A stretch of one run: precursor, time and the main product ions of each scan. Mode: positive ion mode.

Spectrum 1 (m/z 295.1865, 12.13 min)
121.097[2]
123.118[1]
145.125[2]
151.177[5]
161.111[1]
162.208[2]
173.117[1]
182.212[1]
183.084[82]
185.194[1]
189.118[2]
193.242[3]
197.093[2]
207.190[1]
211.212[2]
218.945[5]
223.185[3]
232.896[100]
233.913[8]
237.235[3]
239.246[3]
251.160[12]
252.176[5]
254.227[4]
254.854[2]
259.305[2]
262.267[7]
263.290[27]
264.118[9]
265.123[17]
266.164[4]
267.328[9]
277.308[41]
278.220[4]
279.288[4]
280.286[3]

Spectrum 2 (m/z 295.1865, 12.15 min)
125.111[1]
161.194[2]
163.193[1]
171.110[1]
173.150[2]
183.093[52]
185.188[1]
193.249[1]
199.087[1]
200.091[1]
218.994[3]
221.228[3]
224.285[1]
225.228[1]
231.255[2]
232.889[100]
234.045[7]
235.199[4]
238.259[5]
239.255[2]
249.268[3]
250.230[3]
251.157[7]
252.268[3]
254.254[2]
254.933[1]
263.235[24]
264.212[8]
265.264[10]
266.303[3]
267.248[10]
277.289[37]
278.258[1]
280.284[5]
283.194[1]
286.839[2]

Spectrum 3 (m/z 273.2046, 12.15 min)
129.106[8]
143.088[68]
161.061[100]
215.253[3]
216.237[2]
217.246[2]
227.179[3]
228.128[3]
229.178[4]
230.190[3]
231.282[2]
241.192[17]
243.125[2]
244.167[2]
245.086[2]
255.235[4]
256.245[1]

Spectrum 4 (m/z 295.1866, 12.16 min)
151.199[1]
161.151[1]
183.073[58]
188.002[1]
198.125[1]
199.136[2]
211.226[3]
217.171[1]
218.931[4]
223.204[2]
225.285[3]
232.924[100]
233.950[7]
235.146[3]
237.115[3]
238.279[5]
239.231[2]
240.140[3]
249.265[4]
251.057[6]
252.179[6]
253.247[4]
254.180[2]
259.248[3]
262.319[3]
263.209[22]
264.300[5]
265.098[14]
266.283[3]
267.161[5]
277.315[25]
279.280[3]
280.267[3]
281.274[1]
286.042[2]
286.731[2]

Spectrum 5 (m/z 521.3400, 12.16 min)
258.280[2]
443.399[1]
502.316[36]
503.149[100]
504.342[2]

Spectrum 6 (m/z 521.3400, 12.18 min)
258.277[2]
443.446[2]
502.584[100]
503.423[82]
504.268[4]

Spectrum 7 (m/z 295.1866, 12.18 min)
149.102[1]
153.196[2]
157.169[1]
165.176[1]
171.156[2]
183.089[52]
184.146[2]
185.219[2]
202.829[2]
207.176[1]
211.265[3]
218.984[4]
223.258[2]
225.248[1]
232.935[100]
233.969[5]
235.124[1]
237.274[4]
239.299[1]
240.231[1]
251.119[8]
252.277[5]
254.289[3]
258.888[5]
263.254[20]
265.261[11]
266.308[5]
279.349[4]
280.271[4]
286.776[4]

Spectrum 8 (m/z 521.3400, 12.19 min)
185.130[3]
258.276[1]
502.670[100]
503.496[52]
504.348[1]

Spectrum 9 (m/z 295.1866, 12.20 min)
111.134[1]
149.182[1]
171.120[1]
183.042[39]
185.121[1]
193.174[1]
199.182[2]
202.876[1]
207.171[2]
209.112[1]
218.959[2]
223.067[2]
231.912[2]
232.906[100]
233.931[6]
235.080[3]
237.180[3]
249.287[3]
251.174[6]
252.167[3]
259.317[1]
263.279[15]
265.220[8]
267.303[3]
277.267[23]
278.319[2]
286.799[2]

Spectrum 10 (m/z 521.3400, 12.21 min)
185.184[3]
258.245[2]
443.331[1]
502.588[100]
503.459[54]
504.203[2]

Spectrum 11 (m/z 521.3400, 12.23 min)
185.123[3]
502.611[100]
503.329[34]

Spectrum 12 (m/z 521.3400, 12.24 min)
185.133[3]
258.239[1]
502.675[100]
503.453[45]

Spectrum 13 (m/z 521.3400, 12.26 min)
258.277[2]
443.434[2]
461.414[1]
502.580[100]
503.430[83]
504.263[4]

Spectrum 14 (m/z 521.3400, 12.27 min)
185.193[3]
502.669[100]
503.579[60]

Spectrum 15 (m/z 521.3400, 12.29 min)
185.190[3]
258.245[1]
443.405[1]
461.397[1]
502.664[100]
503.588[53]
504.271[1]

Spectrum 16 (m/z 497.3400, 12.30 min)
258.261[1]
419.429[1]
478.680[100]
479.504[54]
480.260[2]

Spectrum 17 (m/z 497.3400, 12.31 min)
185.185[4]
258.267[1]
478.745[100]
480.341[1]

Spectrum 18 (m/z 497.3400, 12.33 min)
185.088[3]
478.657[100]
479.430[26]

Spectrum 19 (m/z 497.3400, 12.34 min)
185.078[11]
258.233[3]
419.399[1]
479.384[100]
480.047[4]

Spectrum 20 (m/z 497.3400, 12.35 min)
184.072[100]
185.058[8]
258.234[2]
313.363[1]
419.368[1]
479.334[80]
479.985[3]

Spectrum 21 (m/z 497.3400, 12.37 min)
184.084[52]
185.093[7]
478.415[100]
479.408[87]

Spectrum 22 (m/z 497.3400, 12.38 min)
184.053[27]
185.027[2]
478.530[100]
479.365[30]

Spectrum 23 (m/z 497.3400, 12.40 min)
184.098[34]
185.045[3]
478.579[100]
479.351[25]

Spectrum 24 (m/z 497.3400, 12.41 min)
184.079[100]
185.070[8]
258.160[2]
479.337[89]
479.952[4]

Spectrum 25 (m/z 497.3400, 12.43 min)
185.098[3]
478.653[100]
479.387[25]
480.101[1]

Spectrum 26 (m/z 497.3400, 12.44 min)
184.076[81]
185.062[9]
258.172[2]
478.034[4]
479.355[100]
480.038[3]

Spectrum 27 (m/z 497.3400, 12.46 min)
184.055[26]
185.048[2]
478.574[100]
479.357[25]

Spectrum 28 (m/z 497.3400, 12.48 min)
184.083[27]
185.037[2]
478.567[100]
479.338[27]

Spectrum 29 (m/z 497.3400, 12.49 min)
184.102[27]
185.072[2]
478.558[100]
479.350[27]

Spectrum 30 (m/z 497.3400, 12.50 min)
184.067[100]
185.049[9]
258.207[2]
479.421[98]

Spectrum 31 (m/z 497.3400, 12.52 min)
184.105[51]
185.082[6]
478.416[100]
479.378[76]

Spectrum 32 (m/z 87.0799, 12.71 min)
55.036[100]
57.031[12]
59.033[2]
69.075[11]

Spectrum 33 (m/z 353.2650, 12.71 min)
123.150[6]
146.911[6]
157.109[5]
169.116[8]
184.200[6]
194.085[6]
195.143[5]
218.221[5]
221.020[7]
279.065[16]
280.025[6]
282.349[6]
283.285[5]
291.083[15]
292.959[45]
294.028[7]
295.278[18]
297.135[28]
305.291[7]
307.308[17]
308.363[30]
309.143[30]
310.255[19]
311.100[22]
320.352[38]
321.394[39]
322.931[100]
324.230[10]
325.055[74]
326.144[9]
334.386[21]
335.333[54]
336.385[31]
338.191[7]
349.354[12]
350.362[6]

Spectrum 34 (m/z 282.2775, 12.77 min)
107.146[2]
109.145[5]
114.137[3]
121.100[3]
123.152[4]
128.113[4]
135.158[7]
137.179[3]
139.160[3]
142.164[3]
149.041[11]
151.174[4]
153.162[3]
156.145[3]
163.166[9]
165.180[3]
170.188[4]
177.174[6]
181.140[3]
184.188[4]
191.175[5]
195.220[2]
198.209[4]
205.155[1]
209.161[2]
212.256[4]
226.254[4]
247.307[76]
265.319[100]
272.835[2]

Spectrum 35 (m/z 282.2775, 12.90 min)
83.080[2]
95.113[6]
97.137[6]
100.120[1]
107.121[2]
109.109[4]
114.117[4]
121.134[4]
123.135[4]
125.134[3]
128.137[4]
135.129[7]
137.176[4]
139.126[3]
142.133[4]
149.061[10]
151.131[4]
153.148[3]
156.143[3]
163.159[8]
167.195[3]
170.188[4]
177.185[6]
181.163[2]
184.166[5]
191.153[5]
195.195[2]
198.141[5]
205.227[1]
212.204[4]
226.213[5]
240.275[2]
247.265[80]
247.887[3]
265.312[100]
265.927[3]

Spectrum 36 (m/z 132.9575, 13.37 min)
87.032[10]
88.069[4]
88.986[100]
90.019[4]
91.115[1]
101.014[90]
101.954[1]
103.043[1]
105.132[9]
115.068[1]
119.068[1]

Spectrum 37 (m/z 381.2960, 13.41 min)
185.159[6]
187.195[7]
189.215[12]
203.171[8]
209.158[14]
210.162[19]
213.214[9]
227.199[6]
231.291[8]
235.288[7]
255.311[8]
265.323[7]
269.078[39]
277.279[16]
280.273[18]
291.216[11]
293.298[20]
296.246[10]
303.189[8]
305.324[9]
307.371[13]
321.363[49]
323.379[15]
324.272[16]
325.361[32]
335.366[42]
336.270[41]
337.376[23]
338.359[8]
345.355[13]
348.199[13]
349.286[100]
351.143[7]
362.330[13]
363.394[56]
372.932[9]

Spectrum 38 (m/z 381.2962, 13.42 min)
159.137[16]
175.184[27]
187.086[18]
189.197[26]
197.134[17]
209.044[12]
210.089[18]
235.035[14]
241.173[14]
250.183[15]
253.246[10]
269.112[56]
283.267[88]
291.222[19]
293.202[24]
305.371[18]
307.329[16]
309.314[24]
319.120[13]
320.245[11]
321.232[73]
322.227[28]
325.225[49]
334.298[10]
335.339[44]
336.323[30]
337.359[30]
345.247[29]
349.322[95]
350.197[27]
351.299[14]
353.204[26]
363.304[100]
365.351[13]
372.071[23]
378.154[16]

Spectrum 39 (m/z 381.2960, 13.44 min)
159.130[6]
173.137[7]
189.240[22]
195.150[10]
203.201[7]
209.149[6]
210.021[10]
213.173[11]
235.220[8]
251.307[6]
255.294[9]
269.170[27]
285.141[10]
293.148[18]
297.275[11]
301.263[17]
307.331[11]
320.271[13]
321.198[35]
322.197[16]
323.174[15]
324.281[9]
325.225[23]
335.269[45]
336.354[32]
337.161[19]
338.263[7]
345.295[11]
349.397[100]
351.039[6]
353.268[12]
362.126[19]
363.387[87]
365.388[17]
367.160[8]
371.978[13]

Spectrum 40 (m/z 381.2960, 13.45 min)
165.120[6]
167.131[17]
175.216[7]
181.174[8]
189.237[14]
210.164[22]
235.067[7]
237.164[6]
239.208[16]
255.300[15]
265.304[8]
269.162[12]
280.325[11]
285.343[14]
291.288[16]
293.228[22]
305.917[7]
307.202[11]
309.262[10]
317.267[6]
321.348[39]
322.223[7]
323.958[7]
325.264[14]
334.347[9]
335.290[50]
336.293[47]
337.129[15]
345.376[19]
349.172[100]
351.225[11]
353.374[12]
362.874[8]
364.451[8]
366.307[6]
367.341[14]

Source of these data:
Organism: Homo sapiens
Acquired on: LTQ Orbitrap Velos (Thermo Scientific)
Material: maternal plasma
Data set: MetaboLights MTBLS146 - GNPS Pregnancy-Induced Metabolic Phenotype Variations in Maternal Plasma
